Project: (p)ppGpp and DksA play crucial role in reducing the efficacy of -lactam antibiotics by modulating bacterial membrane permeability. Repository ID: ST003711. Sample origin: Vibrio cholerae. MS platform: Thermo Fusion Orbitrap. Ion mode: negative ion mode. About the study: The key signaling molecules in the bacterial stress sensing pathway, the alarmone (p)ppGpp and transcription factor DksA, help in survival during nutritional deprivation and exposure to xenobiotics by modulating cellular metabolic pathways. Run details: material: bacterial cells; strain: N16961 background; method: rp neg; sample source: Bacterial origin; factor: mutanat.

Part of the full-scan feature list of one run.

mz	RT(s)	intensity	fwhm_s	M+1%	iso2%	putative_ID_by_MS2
268.0711	235	2.2e5	7	-	-
411.9961	235	1.5e5	9	-	-
305.0473	235	1.3e5	7	-	-
135.0310	235	8.2e4	7	-	-
313.0792	235	7.1e4	5	-	-
282.0845	237	8.4e6	7	11	1
550.1653	237	1.5e6	7	21	-
328.0900	237	6.3e5	7	12	-	C11H14N5O7-
611.1816	237	6.2e5	7	-	-	C21H27N10O12-
596.1708	237	4.3e5	7	23	-
345.0801	237	3.6e5	9	11	-
565.1761	237	3.5e5	5	-	-	C20H25N10O10-
318.0612	237	2.7e5	9	-	-
572.1472	237	2.0e5	7	17	-
613.1610	237	1.9e5	7	-	-
628.1719	237	1.8e5	5	-	-
586.1421	237	1.7e5	7	-	-
283.0819	237	1.3e5	7	-	-
320.0583	237	8.3e4	9	-	-
150.0420	237	4.8e4	7	-	-
350.0719	238	5.0e5	7	12	-	C11H13N5NaO7-
427.0069	238	7.8e4	7	-	-
367.0621	238	5.8e4	7	-	-
340.0431	238	4.0e4	7	-	-
418.0595	240	6.7e4	7	-	-
438.5842	242	3.4e5	16	31	-
87.0086	242	8.9e4	136	-	-
235.9262	244	3.4e5	160	5	2
207.9312	244	1.3e5	90	3	-
145.9307	244	1.1e5	131	-	-
190.9284	244	8.7e4	359	4	32
373.1003	244	6.5e4	7	-	-
101.0242	244	4.0e4	19	-	-
285.9087	244	3.9e4	121	-	-
146.9385	246	5.8e4	62	-	-
162.8390	246	5.6e4	14	-	-
102.9566	246	4.7e4	12	-	-
251.0787	247	6.9e5	7	-	-
266.0897	247	2.9e5	7	-	-	C10H12N5O4-
188.0928	247	9.1e4	7	-	-
